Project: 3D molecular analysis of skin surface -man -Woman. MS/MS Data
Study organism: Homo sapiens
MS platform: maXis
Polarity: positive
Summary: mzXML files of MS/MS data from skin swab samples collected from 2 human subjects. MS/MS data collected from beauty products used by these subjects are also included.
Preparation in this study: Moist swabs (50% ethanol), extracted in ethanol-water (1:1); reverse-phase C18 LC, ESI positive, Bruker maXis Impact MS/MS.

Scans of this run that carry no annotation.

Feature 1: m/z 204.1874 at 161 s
(158.113) 999;
(143.148) 290;
(183.062) 214;
(159.119) 200;
(202.180) 190;
(117.067) 176;
(128.985) 147;
(146.115) 124;
(134.990) 114;
(176.074) 57

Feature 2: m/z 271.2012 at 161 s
(161.067) 999;
(214.137) 882;
(232.267) 720;
(143.012) 690;
(247.102) 676;
(107.048) 661;
(111.980) 661;
(119.078) 647;
(152.065) 647;
(211.004) 647

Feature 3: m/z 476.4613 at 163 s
(459.279) 999;
(275.949) 411;
(123.043) 379;
(259.986) 379;
(165.932) 366;
(438.261) 366;
(460.280) 366;
(394.218) 333;
(324.964) 326;
(221.134) 320

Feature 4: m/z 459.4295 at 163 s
(101.070) 999;
(456.225) 981;
(349.036) 944;
(283.178) 907;
(443.153) 870;
(135.077) 814;
(163.035) 814;
(311.937) 814;
(178.115) 796;
(133.098) 777

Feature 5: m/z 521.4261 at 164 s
(459.283) 999;
(432.097) 889;
(496.831) 876;
(355.835) 739;
(248.966) 712;
(485.864) 712;
(130.099) 698;
(443.048) 698;
(504.277) 684;
(219.104) 670

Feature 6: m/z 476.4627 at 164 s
(459.279) 999;
(415.266) 349;
(460.280) 337;
(430.135) 248;
(425.139) 231;
(411.111) 219;
(319.073) 215;
(133.084) 199;
(309.183) 195;
(179.129) 187

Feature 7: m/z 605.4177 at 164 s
(603.209) 999;
(265.145) 951;
(602.194) 888;
(602.702) 872;
(400.990) 840;
(183.067) 793;
(459.209) 793;
(351.203) 714;
(372.146) 698;
(260.128) 682

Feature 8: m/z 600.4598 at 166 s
(249.112) 999;
(267.126) 555;
(250.115) 398;
(219.095) 288;
(159.079) 267;
(457.228) 241;
(427.115) 233;
(221.108) 216;
(443.773) 216;
(177.084) 212

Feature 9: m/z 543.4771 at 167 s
(350.179) 999;
(215.224) 929;
(438.066) 900;
(249.120) 830;
(155.066) 732;
(243.127) 718;
(199.097) 690;
(263.150) 690;
(283.188) 690;
(525.288) 690

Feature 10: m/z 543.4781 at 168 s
(133.081) 999;
(498.486) 870;
(306.155) 657;
(387.119) 546;
(181.047) 518;
(261.135) 490;
(541.187) 490;
(155.062) 481;
(331.181) 481;
(156.071) 472

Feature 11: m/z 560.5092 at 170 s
(543.292) 999;
(544.302) 714;
(195.125) 496;
(558.313) 413;
(295.125) 406;
(383.156) 383;
(111.058) 353;
(133.087) 353;
(181.045) 353;
(267.194) 353

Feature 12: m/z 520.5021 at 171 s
(503.306) 999;
(504.311) 424;
(133.082) 393;
(177.109) 383;
(489.992) 357;
(459.275) 352;
(441.346) 274;
(415.241) 254;
(159.089) 248;
(182.049) 248

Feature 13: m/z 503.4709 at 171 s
(133.084) 999;
(177.111) 805;
(221.135) 474;
(333.238) 362;
(283.175) 356;
(239.042) 349;
(416.052) 343;
(266.118) 312;
(343.099) 312;
(410.103) 312

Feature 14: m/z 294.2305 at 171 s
(261.085) 999;
(102.091) 820;
(247.080) 805;
(142.112) 791;
(235.096) 791;
(136.067) 760;
(260.041) 746;
(262.083) 746;
(111.075) 731;
(178.958) 731

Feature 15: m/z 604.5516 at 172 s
(587.326) 999;
(588.327) 315;
(133.084) 224;
(349.180) 130;
(305.161) 125;
(220.987) 122;
(265.136) 122;
(367.192) 122;
(185.055) 120;
(228.125) 120

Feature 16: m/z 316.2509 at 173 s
(114.935) 999;
(202.934) 981;
(99.038) 946;
(223.086) 946;
(279.078) 892;
(247.233) 874;
(226.775) 857;
(269.087) 821;
(177.089) 803;
(212.077) 767

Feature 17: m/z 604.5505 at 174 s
(587.328) 999;
(588.330) 308;
(403.058) 126;
(589.317) 122;
(305.157) 118;
(323.177) 110;
(553.512) 110;
(303.133) 104;
(546.931) 104;
(349.184) 100

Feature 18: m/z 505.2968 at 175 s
(413.268) 999;
(162.031) 961;
(458.915) 923;
(473.077) 923;
(416.117) 848;
(283.155) 810;
(492.210) 810;
(214.061) 791;
(483.057) 791;
(357.098) 772

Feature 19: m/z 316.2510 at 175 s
(181.048) 999;
(301.156) 718;
(298.093) 707;
(123.076) 640;
(273.051) 640;
(258.084) 628;
(287.025) 628;
(314.076) 595;
(243.024) 584;
(252.125) 572

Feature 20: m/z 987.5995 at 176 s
(505.128) 999;
(506.127) 243;
(507.147) 200;
(504.975) 140;
(535.143) 130;
(799.052) 130;
(508.186) 124;
(886.248) 124;
(360.146) 119;
(521.187) 116

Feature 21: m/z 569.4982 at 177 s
(515.506) 999;
(182.033) 897;
(137.088) 864;
(220.101) 762;
(484.117) 762;
(308.146) 745;
(381.071) 745;
(351.666) 728;
(361.159) 728;
(127.044) 694

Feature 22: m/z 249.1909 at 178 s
(247.088) 999;
(171.046) 981;
(208.095) 947;
(189.094) 876;
(233.087) 789;
(247.146) 789;
(116.058) 754;
(231.098) 736;
(219.098) 701;
(131.077) 684

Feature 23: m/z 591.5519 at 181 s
(133.082) 999;
(221.132) 855;
(495.079) 628;
(260.992) 556;
(181.051) 525;
(544.709) 525;
(178.113) 494;
(559.573) 484;
(319.123) 474;
(329.052) 474

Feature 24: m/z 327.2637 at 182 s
(137.056) 999;
(133.062) 697;
(128.062) 689;
(163.071) 681;
(267.265) 627;
(285.279) 550;
(295.132) 527;
(147.074) 503;
(164.967) 503;
(273.095) 488

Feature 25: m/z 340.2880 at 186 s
(338.166) 999;
(323.739) 824;
(338.687) 783;
(329.687) 743;
(206.087) 702;
(241.130) 702;
(262.992) 702;
(246.870) 675;
(144.076) 621;
(173.090) 621

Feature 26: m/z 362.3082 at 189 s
(219.121) 999;
(360.178) 804;
(342.193) 322;
(198.113) 312;
(122.061) 307;
(263.151) 307;
(272.039) 292;
(360.184) 288;
(167.095) 278;
(241.129) 278

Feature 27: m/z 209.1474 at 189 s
(135.050) 999;
(136.964) 861;
(167.067) 775;
(148.043) 741;
(177.055) 741;
(189.126) 741;
(192.079) 741;
(169.081) 723;
(190.027) 723;
(137.960) 706

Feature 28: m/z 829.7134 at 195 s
(809.458) 999;
(183.113) 736;
(523.269) 710;
(757.214) 684;
(519.063) 631;
(295.108) 605;
(151.031) 592;
(283.054) 592;
(301.062) 592;
(398.226) 592

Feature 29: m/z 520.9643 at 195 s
(512.279) 999;
(501.288) 547;
(512.776) 361;
(133.084) 286;
(511.326) 261;
(415.269) 257;
(382.224) 253;
(477.297) 253;
(426.704) 240;
(479.770) 236

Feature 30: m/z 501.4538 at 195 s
(470.730) 999;
(382.221) 911;
(404.217) 882;
(430.069) 852;
(479.282) 852;
(490.803) 852;
(487.120) 838;
(478.215) 779;
(397.084) 764;
(479.796) 705
